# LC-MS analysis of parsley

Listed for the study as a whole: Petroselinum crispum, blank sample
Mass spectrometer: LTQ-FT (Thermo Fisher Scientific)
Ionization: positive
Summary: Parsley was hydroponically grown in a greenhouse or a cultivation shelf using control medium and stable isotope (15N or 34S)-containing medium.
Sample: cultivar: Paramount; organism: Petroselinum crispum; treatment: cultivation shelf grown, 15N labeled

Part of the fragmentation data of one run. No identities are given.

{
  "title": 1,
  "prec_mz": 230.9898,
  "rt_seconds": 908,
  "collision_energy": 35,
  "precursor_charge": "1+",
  "mz": [143.0048, 70.9610, 213.1142, 125.0147, 171.0086],
  "I": [100, 19, 18, 8, 6]
}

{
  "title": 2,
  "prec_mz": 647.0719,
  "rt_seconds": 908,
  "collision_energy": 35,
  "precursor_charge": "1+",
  "mz": [439.0499, 455.1185, 420.8917],
  "I": [100, 52, 12]
}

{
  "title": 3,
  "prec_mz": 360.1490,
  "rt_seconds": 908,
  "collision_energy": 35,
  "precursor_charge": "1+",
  "mz": [324.8247, 343.0003, 342.3850, 306.9343, 289.1319, 127.0234],
  "I": [100, 65, 22, 11, 8, 6]
}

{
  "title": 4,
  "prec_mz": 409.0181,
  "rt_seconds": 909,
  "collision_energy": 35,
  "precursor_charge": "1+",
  "mz": [390.9906, 319.0541, 346.9540, 363.0547],
  "I": [100, 11, 8, 7]
}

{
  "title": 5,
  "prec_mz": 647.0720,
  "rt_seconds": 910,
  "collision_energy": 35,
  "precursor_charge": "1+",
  "mz": [438.9954, 455.1414, 420.9670],
  "I": [100, 55, 8]
}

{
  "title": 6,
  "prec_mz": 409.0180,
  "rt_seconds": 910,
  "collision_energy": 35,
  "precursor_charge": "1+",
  "mz": [391.0031, 319.0356, 346.9862, 363.0045],
  "I": [100, 12, 8, 6]
}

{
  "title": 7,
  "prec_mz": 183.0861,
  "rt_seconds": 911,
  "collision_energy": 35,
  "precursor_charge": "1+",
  "mz": [164.9532, 146.9615, 128.9797, 98.8896, 110.9275],
  "I": [100, 51, 14, 6, 4]
}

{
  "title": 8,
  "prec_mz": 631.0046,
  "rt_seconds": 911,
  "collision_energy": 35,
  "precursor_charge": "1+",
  "mz": [439.2148, 440.1627, 423.3158, 405.0703],
  "I": [100, 65, 8, 5]
}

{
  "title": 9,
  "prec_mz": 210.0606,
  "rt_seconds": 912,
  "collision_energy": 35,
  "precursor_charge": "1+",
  "mz": [192.8789, 174.9989],
  "I": [100, 6]
}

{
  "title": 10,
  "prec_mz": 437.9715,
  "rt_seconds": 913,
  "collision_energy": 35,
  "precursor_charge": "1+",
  "mz": [394.0079, 418.9799, 420.0292],
  "I": [100, 10, 6]
}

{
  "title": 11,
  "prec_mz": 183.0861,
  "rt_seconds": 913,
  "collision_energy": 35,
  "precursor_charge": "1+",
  "mz": [165.0303, 147.0180, 128.9318],
  "I": [100, 47, 9]
}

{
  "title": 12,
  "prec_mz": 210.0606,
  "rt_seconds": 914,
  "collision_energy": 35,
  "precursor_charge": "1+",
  "mz": [192.8739, 174.9266],
  "I": [100, 6]
}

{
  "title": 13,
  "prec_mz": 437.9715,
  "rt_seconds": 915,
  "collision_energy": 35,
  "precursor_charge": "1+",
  "mz": [393.9737, 418.9983, 419.9826],
  "I": [100, 8, 7]
}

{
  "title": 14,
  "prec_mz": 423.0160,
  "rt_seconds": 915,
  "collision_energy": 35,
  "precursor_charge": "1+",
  "mz": [405.0740, 261.0807, 387.2525, 317.1851, 171.0038, 361.0993],
  "I": [100, 36, 16, 11, 8, 7]
}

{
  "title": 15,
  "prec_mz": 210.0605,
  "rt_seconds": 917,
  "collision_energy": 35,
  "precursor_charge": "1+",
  "mz": [192.8872, 175.0187],
  "I": [100, 6]
}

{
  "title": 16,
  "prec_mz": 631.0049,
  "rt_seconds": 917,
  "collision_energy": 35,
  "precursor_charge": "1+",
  "mz": [439.0838, 421.1115],
  "I": [100, 9]
}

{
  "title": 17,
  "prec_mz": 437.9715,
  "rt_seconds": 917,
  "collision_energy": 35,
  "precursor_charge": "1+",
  "mz": [393.9966, 419.0504, 419.9962],
  "I": [100, 12, 6]
}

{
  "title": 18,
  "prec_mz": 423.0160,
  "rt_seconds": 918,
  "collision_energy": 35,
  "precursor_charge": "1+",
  "mz": [405.0789, 260.9756, 387.2026, 317.0159, 170.8951],
  "I": [100, 31, 16, 7, 7]
}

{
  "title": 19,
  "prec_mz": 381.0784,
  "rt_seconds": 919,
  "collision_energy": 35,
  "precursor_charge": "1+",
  "mz": [219.0067, 200.9933, 363.1371, 362.4432, 274.9276, 207.1568],
  "I": [100, 97, 37, 12, 6, 6]
}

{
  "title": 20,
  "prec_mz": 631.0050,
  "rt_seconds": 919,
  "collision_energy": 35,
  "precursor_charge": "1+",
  "mz": [439.1037, 438.0113, 422.9703, 420.9478],
  "I": [100, 4, 4, 4]
}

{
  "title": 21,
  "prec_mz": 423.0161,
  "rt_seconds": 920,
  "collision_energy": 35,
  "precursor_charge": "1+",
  "mz": [405.1131, 261.0569, 387.1400, 317.1357, 171.0511, 361.1288],
  "I": [100, 35, 16, 14, 8, 6]
}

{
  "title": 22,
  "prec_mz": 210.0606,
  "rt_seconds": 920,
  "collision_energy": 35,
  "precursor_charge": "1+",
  "mz": [192.8834, 193.9559, 174.8907],
  "I": [100, 8, 6]
}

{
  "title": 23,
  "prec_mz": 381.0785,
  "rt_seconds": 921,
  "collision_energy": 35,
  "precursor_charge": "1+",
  "mz": [201.0075, 219.0674, 363.0122, 335.8959, 233.0275, 345.2325, 315.1930, 371.3870],
  "I": [100, 92, 54, 14, 5, 5, 4, 4]
}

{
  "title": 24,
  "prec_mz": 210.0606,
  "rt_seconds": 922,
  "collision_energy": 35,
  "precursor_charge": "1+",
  "mz": [192.8898, 193.8733, 174.8744],
  "I": [100, 10, 7]
}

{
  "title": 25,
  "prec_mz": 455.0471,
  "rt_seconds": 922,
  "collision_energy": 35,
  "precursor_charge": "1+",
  "mz": [437.0834, 349.1328, 419.1349, 393.1295],
  "I": [100, 15, 10, 7]
}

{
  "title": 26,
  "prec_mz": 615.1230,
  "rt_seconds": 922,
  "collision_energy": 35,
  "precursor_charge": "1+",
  "mz": [423.1345, 407.0636, 405.0352, 389.0726],
  "I": [100, 63, 6, 5]
}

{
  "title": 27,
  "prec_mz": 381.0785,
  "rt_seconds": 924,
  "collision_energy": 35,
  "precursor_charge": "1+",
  "mz": [201.0043, 219.0045, 363.0390, 275.0845, 335.9984, 345.0585, 335.2400],
  "I": [100, 90, 72, 14, 10, 10, 6]
}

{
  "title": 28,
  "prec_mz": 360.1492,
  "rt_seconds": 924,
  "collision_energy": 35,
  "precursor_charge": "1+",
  "mz": [342.8649, 324.9133, 307.0829, 343.9788, 288.8970, 324.1189, 326.0421, 199.0621, 144.9121],
  "I": [100, 75, 18, 17, 16, 12, 12, 6, 6]
}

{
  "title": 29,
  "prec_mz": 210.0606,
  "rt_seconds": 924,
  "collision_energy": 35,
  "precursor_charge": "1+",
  "mz": [192.8754, 193.9759, 174.8850],
  "I": [100, 8, 6]
}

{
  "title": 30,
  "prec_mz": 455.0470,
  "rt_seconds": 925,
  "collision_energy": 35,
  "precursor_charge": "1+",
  "mz": [437.0085, 349.1663, 419.1002, 393.0928],
  "I": [100, 16, 12, 7]
}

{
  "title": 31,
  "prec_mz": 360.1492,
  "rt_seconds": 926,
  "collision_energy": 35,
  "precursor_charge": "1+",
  "mz": [324.8151, 342.7823, 343.7523, 199.0200, 325.8088, 306.8311, 288.9392],
  "I": [100, 83, 17, 9, 9, 6, 6]
}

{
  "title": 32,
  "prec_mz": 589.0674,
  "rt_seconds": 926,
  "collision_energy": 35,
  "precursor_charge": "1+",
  "mz": [427.0741, 409.0319, 396.9957, 366.9608, 306.9993, 391.0654, 277.0282, 570.9529, 544.0387, 336.9705, 318.9678, 408.3809, 425.7304],
  "I": [100, 55, 26, 23, 21, 14, 10, 8, 7, 7, 5, 5, 5]
}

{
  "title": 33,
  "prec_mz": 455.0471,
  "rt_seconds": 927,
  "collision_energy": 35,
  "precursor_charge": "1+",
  "mz": [437.0996, 349.0912, 419.1415, 393.1269],
  "I": [100, 15, 11, 7]
}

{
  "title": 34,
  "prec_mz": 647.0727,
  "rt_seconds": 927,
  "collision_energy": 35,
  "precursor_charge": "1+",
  "mz": [440.0578, 438.9992, 456.1349, 518.3627, 448.0212, 422.2856, 364.2626, 334.2746, 455.3018],
  "I": [100, 97, 47, 19, 9, 9, 8, 5, 5]
}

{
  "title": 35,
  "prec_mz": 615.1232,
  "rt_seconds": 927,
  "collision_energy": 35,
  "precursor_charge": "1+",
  "mz": [423.0583, 407.1133, 404.9991, 389.1260],
  "I": [100, 62, 5, 5]
}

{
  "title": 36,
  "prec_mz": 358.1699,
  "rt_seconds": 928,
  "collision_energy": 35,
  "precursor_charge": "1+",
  "mz": [324.9276, 342.9857, 342.3810, 306.8586, 341.3204, 324.0690, 289.0247, 180.0592, 258.8955],
  "I": [100, 87, 35, 14, 10, 10, 9, 7, 4]
}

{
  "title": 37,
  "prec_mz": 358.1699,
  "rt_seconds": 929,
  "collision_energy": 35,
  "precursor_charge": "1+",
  "mz": [324.8214, 342.8188, 288.9895, 325.8705, 343.7185, 181.0670, 163.0735, 306.8516],
  "I": [100, 81, 16, 12, 11, 7, 5, 5]
}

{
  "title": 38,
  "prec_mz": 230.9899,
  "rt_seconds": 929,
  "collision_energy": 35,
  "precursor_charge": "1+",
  "mz": [143.0467, 213.0329, 70.9308, 170.9837, 124.9577, 202.9975, 183.9912, 216.1926, 184.9820, 212.1484],
  "I": [100, 22, 19, 15, 9, 8, 7, 6, 5, 4]
}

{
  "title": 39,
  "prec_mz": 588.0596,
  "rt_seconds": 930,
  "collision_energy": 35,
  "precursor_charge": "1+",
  "mz": [544.1021, 425.0253, 395.1198, 426.0273, 407.1486, 408.1392, 382.1650, 396.1926, 364.9703, 334.8705, 304.8398, 570.0770, 335.9155, 302.2351],
  "I": [100, 67, 44, 40, 32, 23, 14, 12, 9, 8, 7, 7, 6, 5]
}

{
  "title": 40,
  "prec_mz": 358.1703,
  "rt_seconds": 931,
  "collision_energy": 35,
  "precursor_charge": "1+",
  "mz": [342.7656, 324.9744, 324.3436, 307.0510, 288.9166, 341.6577, 179.8917],
  "I": [100, 92, 30, 10, 9, 7, 6]
}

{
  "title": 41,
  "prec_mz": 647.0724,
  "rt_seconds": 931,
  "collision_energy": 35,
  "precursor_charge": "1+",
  "mz": [439.0692, 455.1291, 421.0960, 565.5128],
  "I": [100, 43, 7, 5]
}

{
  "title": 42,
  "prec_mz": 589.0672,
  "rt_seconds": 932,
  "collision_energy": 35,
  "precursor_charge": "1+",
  "mz": [427.0765, 409.0358, 366.9565, 397.0592, 307.0018, 277.0375, 391.0916, 426.1818, 336.8605, 544.1310, 570.9860],
  "I": [100, 68, 27, 23, 20, 13, 12, 8, 7, 6, 5]
}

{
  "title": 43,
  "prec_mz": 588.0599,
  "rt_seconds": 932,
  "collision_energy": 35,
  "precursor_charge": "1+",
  "mz": [544.1293, 425.0885, 395.1544, 425.9340, 407.0330, 382.0588, 408.0367, 570.0529, 304.8113, 396.1849, 305.9417, 365.1036, 275.1087, 455.1302, 542.1884, 318.1012],
  "I": [100, 59, 50, 39, 34, 16, 13, 13, 11, 8, 8, 6, 5, 4, 4, 4]
}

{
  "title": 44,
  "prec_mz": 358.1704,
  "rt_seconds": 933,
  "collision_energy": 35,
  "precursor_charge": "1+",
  "mz": [324.7864, 342.8957, 288.9123, 198.0328, 179.9799, 276.8343, 307.0903],
  "I": [100, 88, 9, 7, 7, 5, 4]
}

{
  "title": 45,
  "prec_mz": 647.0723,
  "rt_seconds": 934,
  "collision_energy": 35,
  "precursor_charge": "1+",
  "mz": [439.0410, 455.0811, 421.2249],
  "I": [100, 47, 8]
}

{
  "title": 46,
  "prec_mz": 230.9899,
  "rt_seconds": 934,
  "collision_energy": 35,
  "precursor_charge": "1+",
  "mz": [142.9962, 213.0735, 70.9081, 183.9282, 184.9973, 203.0500, 124.9786, 170.9980, 212.0420, 195.0919, 167.9706],
  "I": [100, 21, 17, 12, 11, 9, 9, 8, 6, 5, 4]
}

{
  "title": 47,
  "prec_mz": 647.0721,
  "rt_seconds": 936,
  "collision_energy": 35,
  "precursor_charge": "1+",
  "mz": [439.0863, 455.1641, 421.1317],
  "I": [100, 41, 5]
}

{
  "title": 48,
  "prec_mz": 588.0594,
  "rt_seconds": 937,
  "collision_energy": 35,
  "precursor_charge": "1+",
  "mz": [544.1446, 425.0226, 395.0822, 426.0073, 407.0690, 382.2029, 408.0687, 364.9493, 396.1309, 304.9218],
  "I": [100, 42, 31, 27, 14, 10, 8, 7, 6, 5]
}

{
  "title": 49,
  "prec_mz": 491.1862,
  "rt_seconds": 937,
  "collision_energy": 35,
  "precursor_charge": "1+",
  "mz": [473.1725, 409.6975, 281.2125, 148.9870, 251.0211],
  "I": [100, 48, 46, 25, 25]
}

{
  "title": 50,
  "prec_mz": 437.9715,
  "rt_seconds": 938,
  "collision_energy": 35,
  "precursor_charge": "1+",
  "mz": [393.9917],
  "I": [100]
}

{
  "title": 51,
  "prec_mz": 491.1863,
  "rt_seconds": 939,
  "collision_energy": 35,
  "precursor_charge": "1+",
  "mz": [149.0980, 394.0473, 324.9159, 427.2137],
  "I": [100, 57, 43, 35]
}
